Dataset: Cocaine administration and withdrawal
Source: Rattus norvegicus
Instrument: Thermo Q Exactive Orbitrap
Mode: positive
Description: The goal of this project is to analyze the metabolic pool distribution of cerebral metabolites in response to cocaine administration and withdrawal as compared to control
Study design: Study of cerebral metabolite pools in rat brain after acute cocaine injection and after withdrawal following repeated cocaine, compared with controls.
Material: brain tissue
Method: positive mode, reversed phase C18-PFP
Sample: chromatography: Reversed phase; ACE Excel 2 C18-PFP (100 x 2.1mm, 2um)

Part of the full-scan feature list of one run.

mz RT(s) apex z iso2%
233.2 83 4.2e4 - -
364.8 84 1.2e5 - -
288.8 84 4.9e4 1 -
259.1 84 8.9e4 - -
208.1 84 4.6e4 - -
96.0 84 4.7e4 - -
152.1 85 1.5e5 - -
175.2 85 1.3e5 - -
176.2 85 5.1e4 - -
117.2 85 4.5e4 - -
360.1 85 3.3e4 - -
423.8 85 5.5e4 - -
247.1 85 4.5e4 - -
339.3 85 4.2e4 1 -
219.2 85 3.9e4 - -
313.1 86 5.3e4 - -
293.8 86 7.1e4 - -
577.9 86 5.0e4 1 -
192.9 86 4.1e4 - -
943.4 87 6.7e4 - -
700.1 87 6.1e4 1 -
237.2 87 4.0e4 - -
406.4 87 6.4e4 - -
105.2 88 8.5e4 - -
288.3 88 5.2e4 1 -
191.2 88 4.4e4 - -
389.7 88 4.0e4 - -
220.1 88 9.9e4 - -
350.9 88 5.4e4 - -
431.2 88 3.7e4 - -
102.3 88 1.3e5 - -
146.2 88 4.8e4 - -
151.2 88 4.7e4 - -
186.1 88 4.7e4 - -
125.1 88 3.7e4 - -
123.1 88 3.3e4 - -
176.2 89 6.5e4 - -
566.8 89 5.9e4 - -
152.1 89 4.7e4 - -
818.6 89 3.4e4 - -
278.9 89 1.2e5 - -
138.2 89 9.0e4 - -
280.1 89 6.2e4 - -
329.1 89 5.1e4 1 -
819.7 89 4.4e4 - -
414.2 89 4.4e4 - -
561.7 89 8.9e4 - -
414.6 89 4.3e4 - -
248.9 90 8.2e4 - -
299.9 90 4.9e4 - -
479.8 90 3.9e4 1 -
375.1 91 1.1e5 1 -
221.0 91 6.8e4 - -
438.1 91 4.6e4 1 30
379.9 91 1.5e5 1 6
257.2 91 8.9e4 1 -
277.0 91 4.8e4 - -
510.1 91 4.5e4 1 -
255.5 92 7.8e4 - -
541.6 92 6.7e4 1 -
397.2 92 4.4e4 - -
586.7 92 4.0e4 - -
146.2 92 7.9e4 - -
586.2 92 3.7e4 1 -
404.2 92 3.3e4 - -
203.1 93 4.0e4 - -
224.1 93 3.3e4 - -
540.0 93 6.9e4 1 -
140.2 93 5.5e4 - -
241.2 93 4.2e4 - -
253.1 93 3.2e4 - -
405.4 93 7.9e4 - -
264.2 93 7.0e4 - -
318.1 93 4.5e4 - -
310.2 93 4.5e4 - -
117.3 93 3.9e4 - -
178.1 94 8.2e4 - -
271.1 94 7.3e4 - -
127.2 94 5.0e4 - -
261.3 94 4.1e4 - -
270.1 94 3.3e4 - -
364.0 94 4.9e4 - -
237.2 94 4.8e4 - -
504.6 95 4.9e4 1 15
182.1 95 4.1e4 - -
212.1 95 1.5e5 - -
190.2 95 5.6e4 - -
211.3 95 4.4e4 - -
586.4 95 3.9e4 1 -
456.1 95 8.3e4 - -
243.3 95 6.9e4 1 -
226.2 95 4.3e4 - -
485.5 95 3.6e4 - -
472.8 95 3.5e4 1 -
169.1 96 1.0e5 - -
466.7 96 4.3e4 - -
221.1 97 6.1e4 - -
189.2 97 4.5e4 - -
393.1 97 4.4e4 - -
378.0 97 3.5e4 - -
